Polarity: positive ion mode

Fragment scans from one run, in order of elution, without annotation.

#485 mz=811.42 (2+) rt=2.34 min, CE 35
M/Z	RelativeIntensity
736.61	100
680.46	42
737.42	28
679.75	26
1165.52	17
788.62	16
1164.57	16
666.14	15
723.03	10
793.63	9
727.90	8
1065.51	7
787.79	7
1221.52	6
1222.46	5
1066.46	5
722.34	4
801.78	4
308.18	4
666.90	4
994.41	4
1166.62	3
794.52	3
681.40	2
538.27	2
995.57	2
792.76	2

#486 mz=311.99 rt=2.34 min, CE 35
M/Z	RelativeIntensity
284.02	100
246.09	60
269.95	57
248.07	32
203.99	18
247.11	16
283.16	12
206.03	11
211.18	6
210.21	5
177.09	5
249.12	4
242.07	3
209.16	3
245.17	3
208.24	3
282.08	2
179.11	2

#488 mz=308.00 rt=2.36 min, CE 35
M/Z	RelativeIntensity
279.99	100
244.08	87
265.96	56
202.02	30
245.09	12
209.21	9
208.13	8
175.13	7
180.15	3
238.09	3
222.97	2

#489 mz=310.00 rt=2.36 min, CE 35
M/Z	RelativeIntensity
281.93	100
246.06	54
267.94	48
243.97	28
204.03	18
245.21	10
202.01	8
247.18	7
177.01	5
208.13	5
209.10	4
210.23	3
175.06	3
211.24	3
240.06	2
224.98	2

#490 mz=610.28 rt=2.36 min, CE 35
M/Z	RelativeIntensity
448.25	100
397.22	83
449.22	30
398.24	29
577.30	20
436.14	15
195.10	13
365.27	11
368.20	10
578.39	9
236.17	8
366.29	4
592.36	3
174.10	3
434.16	3
369.31	3
224.17	3
437.13	2

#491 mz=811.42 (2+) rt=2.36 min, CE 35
M/Z	RelativeIntensity
736.61	100
680.15	51
737.48	20
788.24	18
1164.54	16
723.07	14
666.12	12
1165.59	12
1065.43	7
681.05	7
793.74	7
1222.51	7
1221.57	6
722.36	6
1066.54	6
793.02	5
1166.54	4
789.03	4
801.73	4
994.46	3
308.27	3
727.58	3
728.40	3
995.53	2
439.29	2

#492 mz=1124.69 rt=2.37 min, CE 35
M/Z	RelativeIntensity
1066.65	100
1065.68	86
1106.65	25
1105.74	18
995.68	6
994.63	6
1096.76	4
1037.76	3
1038.65	3
1095.66	3

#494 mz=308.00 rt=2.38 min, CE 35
M/Z	RelativeIntensity
280.05	100
244.03	85
265.97	50
202.08	30
245.13	12
209.14	9
174.92	8
208.08	7
180.03	3
237.91	3
223.09	3

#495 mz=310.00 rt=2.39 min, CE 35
M/Z	RelativeIntensity
282.02	100
267.98	53
246.08	52
244.15	25
204.02	14
202.07	8
247.11	8
209.18	7
177.08	7
208.16	6
245.10	5
211.09	3
175.05	3
180.19	3
210.07	2
225.00	2
239.97	2

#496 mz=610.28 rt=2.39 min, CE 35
M/Z	RelativeIntensity
448.19	100
397.29	93
449.26	26
398.27	22
577.30	21
436.18	15
195.17	14
365.27	11
368.19	10
236.22	7
578.31	7
366.25	4
437.15	3
592.23	3
591.21	3
224.20	2
174.18	2
369.27	2
434.20	2

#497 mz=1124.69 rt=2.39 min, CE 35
M/Z	RelativeIntensity
1065.71	100
1066.63	89
1105.67	23
1106.66	21
994.60	8
995.62	6
1038.66	4
1095.56	3
1096.56	3
1037.65	3
863.42	2

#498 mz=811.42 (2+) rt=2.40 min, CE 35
M/Z	RelativeIntensity
737.01	100
680.06	68
736.33	67
788.14	27
1164.54	22
1165.59	18
722.67	17
666.50	13
681.00	12
1221.57	10
793.24	10
1066.48	8
665.85	8
789.08	7
1065.53	7
794.12	7
1222.52	6
1166.56	6
801.72	6
728.55	5
727.67	5
994.45	5
308.23	5
723.52	4
738.02	4
802.46	3
1223.59	3
456.31	3
995.52	3
1358.66	2

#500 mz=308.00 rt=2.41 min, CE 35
M/Z	RelativeIntensity
280.04	100
244.06	91
265.96	54
201.97	29
245.17	13
175.02	11
209.07	9
208.12	8
238.02	3
216.20	3
180.21	2

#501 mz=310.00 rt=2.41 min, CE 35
M/Z	RelativeIntensity
282.11	100
246.06	61
267.91	55
244.15	30
203.94	19
202.07	10
247.11	9
281.39	7
208.11	7
209.07	6
177.10	5
245.10	5
174.96	4
211.14	3
210.04	3
224.96	3
239.95	2
180.19	2

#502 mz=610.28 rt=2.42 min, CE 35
M/Z	RelativeIntensity
448.20	100
397.27	88
449.22	27
398.37	24
577.28	19
436.17	15
195.10	14
365.20	10
368.14	9
578.29	8
236.23	5
366.23	5
437.24	4
592.38	3
369.18	3
196.21	3
434.25	2
591.42	2
174.21	2

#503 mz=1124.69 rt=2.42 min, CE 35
M/Z	RelativeIntensity
1066.62	100
1065.64	58
1106.63	24
1105.63	13
995.65	8
994.59	4
1038.62	4
1096.58	3
1067.69	2
864.59	2

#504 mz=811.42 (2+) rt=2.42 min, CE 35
M/Z	RelativeIntensity
736.67	100
680.49	40
737.45	26
679.82	20
788.18	19
1165.49	16
1164.52	15
666.16	14
722.71	13
793.30	9
1065.47	7
794.15	6
1222.60	5
1066.48	5
1221.58	4
1166.48	4
727.79	4
802.07	4
788.94	4
666.97	4
681.44	3
728.57	3
994.49	3
538.26	2
801.45	2
1223.63	2
723.47	2

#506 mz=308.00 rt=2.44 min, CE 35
M/Z	RelativeIntensity
280.11	100
244.05	82
266.02	54
202.04	28
245.18	12
175.11	11
208.16	9
209.15	8
237.97	3
180.03	2
222.95	2
216.06	2

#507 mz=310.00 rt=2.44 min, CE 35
M/Z	RelativeIntensity
282.06	100
267.95	57
246.05	56
244.06	28
203.97	17
247.15	10
202.16	9
245.19	8
177.14	5
209.16	5
208.10	5
211.23	4
240.06	4
175.02	3
210.19	3
280.80	3
224.98	2
180.13	2

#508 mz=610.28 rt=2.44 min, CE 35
M/Z	RelativeIntensity
448.24	100
397.25	90
449.20	23
398.24	22
577.27	21
436.10	14
195.12	13
368.26	10
365.25	10
578.29	7
236.16	7
366.25	4
592.30	3
434.22	3
437.23	3
591.35	2
174.24	2
224.10	2

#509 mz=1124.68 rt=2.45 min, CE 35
M/Z	RelativeIntensity
1066.61	100
1065.62	91
1106.72	23
1105.68	22
995.64	8
994.62	8
1096.63	4
1038.63	4
1037.66	3
1095.64	3
863.50	3
864.60	3

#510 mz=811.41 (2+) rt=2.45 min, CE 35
M/Z	RelativeIntensity
736.58	100
680.12	45
737.39	17
788.45	15
722.71	13
1164.54	13
1165.54	11
666.07	9
680.96	9
801.83	6
793.24	6
1065.48	5
1066.53	5
1221.61	5
1222.60	5
787.68	4
666.92	4
1166.49	4
994.42	4
728.17	3
738.05	3
308.24	3
995.48	2
727.52	2
723.56	2
794.08	2

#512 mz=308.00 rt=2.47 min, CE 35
M/Z	RelativeIntensity
279.98	100
244.04	79
266.00	46
202.04	24
245.06	14
175.09	7
208.14	7
209.19	7
180.19	3
238.04	3
222.97	2

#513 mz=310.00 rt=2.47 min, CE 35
M/Z	RelativeIntensity
281.98	100
245.97	57
267.96	44
244.00	30
203.98	17
202.03	9
247.13	8
208.12	6
209.08	6
177.05	5
240.10	3
175.00	3
211.11	2
210.02	2
180.05	2

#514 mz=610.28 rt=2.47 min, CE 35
M/Z	RelativeIntensity
448.19	100
397.31	87
449.25	23
398.28	22
577.24	20
436.12	14
195.14	13
365.25	10
368.28	9
578.30	7
236.17	6
366.24	4
434.29	3
437.23	3
592.22	3
369.25	2
591.28	2
174.19	2

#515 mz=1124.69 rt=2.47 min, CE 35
M/Z	RelativeIntensity
1066.65	100
1065.63	79
1106.66	28
1105.69	18
995.58	8
994.59	8
1096.66	4
1038.66	4
1037.65	3
1095.63	3
863.58	3
864.54	2

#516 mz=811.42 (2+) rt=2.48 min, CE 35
M/Z	RelativeIntensity
737.03	100
736.28	73
680.10	72
788.15	26
1164.55	22
666.10	19
722.77	18
1165.57	16
680.97	14
793.66	11
728.09	8
1065.45	8
1222.56	7
1221.54	7
802.01	6
1066.55	6
788.98	5
994.48	4
1166.64	4
666.92	4
792.86	4
308.20	3
723.57	3
456.13	3
538.32	3
995.48	3
780.47	2
737.89	2
1223.55	2
555.31	2
801.35	2

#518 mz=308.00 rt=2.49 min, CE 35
M/Z	RelativeIntensity
279.97	100
244.10	82
265.95	53
202.07	28
245.15	12
209.16	8
175.10	7
208.12	7
180.21	4
222.94	3
216.24	3

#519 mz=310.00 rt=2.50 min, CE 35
M/Z	RelativeIntensity
281.98	100
246.03	57
267.98	54
244.07	31
204.07	19
202.05	10
247.07	9
208.17	5
245.08	5
177.08	5
209.09	4
175.01	3
240.00	3
211.09	3
210.03	2

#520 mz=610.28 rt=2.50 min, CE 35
M/Z	RelativeIntensity
448.24	100
397.24	86
449.32	26
398.24	23
577.30	20
195.10	14
436.14	14
368.14	11
365.24	10
578.31	9
236.22	7
366.27	4
437.18	3
592.33	3
434.14	3
224.14	3
174.11	2
413.33	2

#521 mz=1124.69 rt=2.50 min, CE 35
M/Z	RelativeIntensity
1066.66	100
1065.80	33
1106.67	27
1105.79	7
995.60	7
1096.65	4
1038.67	3
994.57	3
864.57	2
1067.59	2

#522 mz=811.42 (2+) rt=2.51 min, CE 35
M/Z	RelativeIntensity
736.78	100
680.22	53
737.59	29
666.36	20
681.07	15
788.35	15
1165.62	15
793.59	13
722.99	10
789.07	9
1164.83	9
1066.57	8
1222.62	7
728.29	6
1065.61	6
1166.57	5
1221.76	5
995.51	4
802.12	3
308.23	3
1223.70	3
538.39	2
794.58	2

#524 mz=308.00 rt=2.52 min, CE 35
M/Z	RelativeIntensity
279.98	100
244.02	93
266.03	54
202.03	27
245.16	11
175.10	9
208.10	9
209.14	8
237.94	3
180.11	3
222.97	2

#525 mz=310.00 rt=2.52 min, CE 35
M/Z	RelativeIntensity
281.95	100
246.06	55
268.06	48
244.01	26
203.99	18
202.03	7
209.11	6
176.94	6
244.99	5
208.15	5
247.16	4
210.14	3
180.20	3
211.15	3
175.14	3

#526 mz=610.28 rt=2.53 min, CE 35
M/Z	RelativeIntensity
448.27	100
397.22	87
398.22	24
449.26	24
577.28	19
436.07	15
195.08	14
365.27	12
368.18	11
578.41	7
236.19	6
366.20	5
592.26	3
437.25	3
591.31	3
434.21	3
174.09	2
224.20	2

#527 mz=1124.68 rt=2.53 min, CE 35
M/Z	RelativeIntensity
1066.64	100
1065.66	59
1106.61	26
1105.63	12
995.61	8
994.58	4
1038.67	4
1096.74	3
1037.66	2

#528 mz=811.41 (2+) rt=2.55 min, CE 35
M/Z	RelativeIntensity
736.73	100
680.49	43
737.48	31
788.33	18
1165.54	17
679.75	16
722.70	14
666.19	13
1164.54	12
1222.57	10
789.04	9
1066.52	8
1065.51	6
728.25	6
723.49	6
794.23	5
1166.67	4
995.50	4
666.97	4
793.30	4
801.79	4
1221.51	4
681.54	3
994.42	3
438.96	3
780.37	2
456.19	2

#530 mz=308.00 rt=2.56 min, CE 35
M/Z	RelativeIntensity
280.04	100
244.06	88
265.91	50
201.98	26
245.14	11
209.16	8
208.11	7
175.08	7
237.98	3
223.01	2
180.18	2
216.13	2

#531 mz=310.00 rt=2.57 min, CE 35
M/Z	RelativeIntensity
281.89	100
246.07	52
268.01	49
244.02	26
204.08	18
245.24	10
202.05	8
247.08	8
209.16	7
176.99	5
240.07	4
208.08	4
174.90	3
211.21	3
210.04	3
180.18	2

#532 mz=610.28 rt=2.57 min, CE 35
M/Z	RelativeIntensity
448.21	100
397.26	90
449.23	38
398.25	34
577.24	19
195.10	15
578.42	13
436.19	13
368.19	11
365.20	11
236.19	7
366.29	6
437.20	4
174.11	4
369.22	3
592.23	3
591.31	2
434.27	2
435.48	2
348.10	2
